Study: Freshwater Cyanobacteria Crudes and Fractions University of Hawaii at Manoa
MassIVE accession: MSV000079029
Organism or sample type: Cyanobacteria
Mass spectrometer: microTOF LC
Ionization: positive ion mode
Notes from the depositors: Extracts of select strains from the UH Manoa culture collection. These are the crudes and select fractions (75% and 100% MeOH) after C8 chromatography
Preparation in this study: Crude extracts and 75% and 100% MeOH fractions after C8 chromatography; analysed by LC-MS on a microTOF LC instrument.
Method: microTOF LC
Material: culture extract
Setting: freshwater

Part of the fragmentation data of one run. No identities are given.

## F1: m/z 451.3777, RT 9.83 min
188.1345:1 200.2492:1 242.2868:1 243.2910:1 248.0710:1 256.2988:2 270.3076:1 284.3473:1 312.3050:1 393.3262:1 440.0207:1 448.3906:1 449.3708:1 451.3781:100

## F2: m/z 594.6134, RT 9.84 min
267.2693:4 281.2532:5 296.2611:15 297.2725:5 299.3447:5 314.2682:5 338.3414:6 489.5312:4 560.4841:5 562.5893:5 580.5270:5 590.4799:4 592.6038:31 594.6133:100

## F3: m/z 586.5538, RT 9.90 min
239.2357:11 240.2622:13 268.3090:15 291.2024:15 296.3380:20 438.4814:13 480.5067:15 494.5233:22 508.5612:12 582.6215:43 583.4623:33 583.6157:69 584.5634:43 586.5496:100

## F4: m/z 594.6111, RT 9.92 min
267.1903:3 267.2737:4 281.2658:3 282.2873:3 298.3446:3 358.3143:3 422.7701:3 519.5620:5 534.5975:3 562.5982:5 591.4656:5 592.3466:3 592.5996:20 594.6190:100

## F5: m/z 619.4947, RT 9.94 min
311.2920:2 353.3123:2 409.2918:13 410.3070:4 455.9870:3 477.9926:2 508.5695:2 515.6957:3 545.2322:2 587.5818:3 601.5239:3 616.5492:4 617.4911:13 619.4940:100

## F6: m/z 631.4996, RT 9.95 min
220.1786:4 237.9459:5 295.2526:4 344.3358:5 348.2860:4 369.7832:4 377.2915:3 410.2166:3 560.5202:4 585.5286:3 598.5620:8 628.5972:8 629.5403:19 631.4930:100

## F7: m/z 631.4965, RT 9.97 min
150.1360:4 313.2632:4 340.0907:4 350.2039:4 374.3449:4 517.4633:3 540.5537:3 571.5135:3 596.5689:4 605.6898:4 614.5293:3 628.5714:10 629.5352:5 631.4946:100

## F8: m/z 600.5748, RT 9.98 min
294.3223:6 298.3531:7 310.3180:8 322.1939:6 562.5979:35 563.5984:11 564.6080:32 565.6088:7 596.6216:7 597.4864:10 597.5580:6 597.5779:11 598.5743:100 600.5744:77

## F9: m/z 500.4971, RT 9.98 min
241.2612:11 243.1659:7 269.3096:6 270.3210:10 288.1868:7 394.3509:6 438.4176:6 464.5190:27 465.5234:12 486.7145:7 496.5359:11 497.5337:36 498.5128:7 500.4969:100

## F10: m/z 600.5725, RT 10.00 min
283.2641:12 297.3336:6 310.3153:6 312.3336:7 506.5274:8 562.5913:34 563.6002:21 564.6094:33 565.6115:12 566.6193:6 596.6180:6 597.5124:6 598.5760:100 600.5732:100

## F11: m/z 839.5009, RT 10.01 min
151.1374:12 525.0018:11 583.2540:50 584.2493:11 585.2510:12 790.5152:12 806.5287:12 835.2933:11 835.5341:13 836.6534:17 837.5051:12 837.6959:21 837.8069:26 839.4995:100

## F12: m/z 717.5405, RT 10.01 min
193.1246:19 307.2228:19 336.2809:18 433.2276:20 548.6155:71 549.6158:52 631.5005:20 633.5045:31 637.5850:22 660.6097:20 713.5814:21 714.6341:100 715.5928:43 717.5394:92

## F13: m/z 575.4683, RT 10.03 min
267.2738:37 281.2423:13 283.2735:10 291.1942:14 312.3288:6 319.2206:9 468.9767:5 534.5633:5 536.5719:18 537.5690:13 571.5129:8 572.5361:60 573.5390:45 575.4659:100

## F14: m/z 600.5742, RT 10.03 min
296.3320:7 312.3215:15 470.9252:6 506.5300:9 507.5354:6 510.5076:6 562.5967:43 563.5939:21 564.6096:28 565.6042:9 596.5978:9 597.5891:7 598.5758:100 600.5790:74

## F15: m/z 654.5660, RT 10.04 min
279.2326:33 314.2682:31 353.2598:40 441.3187:28 535.5707:44 544.6073:31 592.5013:28 595.3954:28 650.6490:30 651.5329:100 651.6666:62 652.5158:97 652.6451:96 654.5631:74

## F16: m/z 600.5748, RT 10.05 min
283.2688:4 296.3357:6 310.3168:5 494.5225:4 508.4976:5 528.5131:5 562.5931:39 563.5897:13 564.6081:28 565.6082:9 596.5994:4 597.5080:14 598.5775:100 600.5740:86

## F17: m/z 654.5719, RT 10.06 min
251.2234:17 308.2404:18 411.3244:16 427.3058:24 556.1822:19 591.4953:30 592.4825:22 597.5126:17 616.5560:21 651.5256:50 651.6444:100 652.5244:28 652.6371:51 654.5795:21

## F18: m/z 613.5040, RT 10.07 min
150.1360:7 268.2967:7 281.2763:9 296.3240:7 338.2007:12 391.9747:8 420.3749:8 438.4309:10 578.5928:23 609.6276:9 610.6044:25 611.4899:22 611.6453:12 613.5069:100

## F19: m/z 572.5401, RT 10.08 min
239.2359:13 265.2558:9 284.2931:9 435.4440:11 478.4894:8 534.5660:15 536.5771:30 537.5829:15 567.6292:18 568.6295:39 569.4824:20 569.6294:34 570.5533:100 572.5449:83

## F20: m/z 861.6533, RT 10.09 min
213.1046:7 426.9483:8 449.3359:8 561.3578:9 589.4839:9 593.3646:9 602.5200:7 730.8388:7 857.6571:8 858.2394:11 858.6348:12 859.2079:10 859.6404:22 861.6509:100

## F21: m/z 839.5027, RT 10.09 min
270.9933:11 293.2079:8 417.0097:9 438.1373:9 583.2567:44 584.2621:14 585.2661:13 792.4341:9 835.6232:12 836.6080:11 837.4899:33 837.6185:14 837.8148:16 839.5049:100

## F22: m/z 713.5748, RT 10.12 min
208.1369:3 298.3605:3 415.3284:65 416.3345:12 527.4878:2 548.6124:12 549.6179:5 620.7328:3 679.5388:4 709.5555:5 709.6992:6 710.5997:6 711.5697:83 713.5794:100

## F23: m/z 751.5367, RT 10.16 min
283.2674:2 313.2730:5 348.2384:2 389.2786:4 443.0210:3 495.2990:6 497.3034:11 498.3192:4 711.3594:3 716.8444:3 726.4682:3 748.6111:5 749.7340:3 751.5380:100

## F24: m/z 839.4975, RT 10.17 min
245.1680:6 270.9837:10 329.0261:11 583.2538:48 584.2542:15 585.2678:7 597.9646:6 617.1487:6 653.7662:6 836.1594:6 836.8162:6 837.4856:38 837.8184:11 839.4985:100

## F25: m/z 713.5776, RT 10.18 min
179.1601:8 273.2678:9 332.2020:10 415.3301:76 416.3341:10 548.6124:32 549.6260:12 597.4932:10 649.6003:9 679.5524:9 709.5769:21 709.6832:11 710.5772:20 711.5679:100

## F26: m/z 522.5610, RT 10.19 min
205.8625:3 225.2232:4 239.2436:7 253.2539:11 254.2660:4 256.3043:4 267.2715:9 268.2891:3 270.3181:10 284.3289:3 298.3567:2 519.4493:3 520.4885:7 522.5591:100

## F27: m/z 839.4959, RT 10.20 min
182.9683:10 288.9997:14 329.0244:15 383.7269:7 450.9454:7 583.2560:52 584.2435:7 751.5425:15 835.6111:12 836.3776:7 836.6520:9 837.4950:34 837.8251:24 839.4988:100

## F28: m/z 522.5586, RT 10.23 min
224.2359:3 225.2254:7 239.2418:5 240.2632:3 253.2513:15 267.2788:10 270.3170:8 271.3165:3 284.3336:11 296.3489:3 298.3386:7 299.3412:4 519.3962:6 522.5598:100

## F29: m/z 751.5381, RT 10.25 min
253.1366:1 313.2743:3 474.3804:2 495.2969:7 497.3098:10 497.4612:1 498.3195:5 633.3909:2 647.5062:1 731.6490:1 747.6880:2 748.1732:2 749.6001:4 751.5386:100

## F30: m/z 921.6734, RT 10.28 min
263.8250:1 283.2603:4 297.2275:1 306.2515:1 330.1024:1 623.2062:1 674.6296:1 752.4337:1 842.6233:1 885.5489:1 908.4968:1 917.6521:1 919.6854:3 921.6716:100
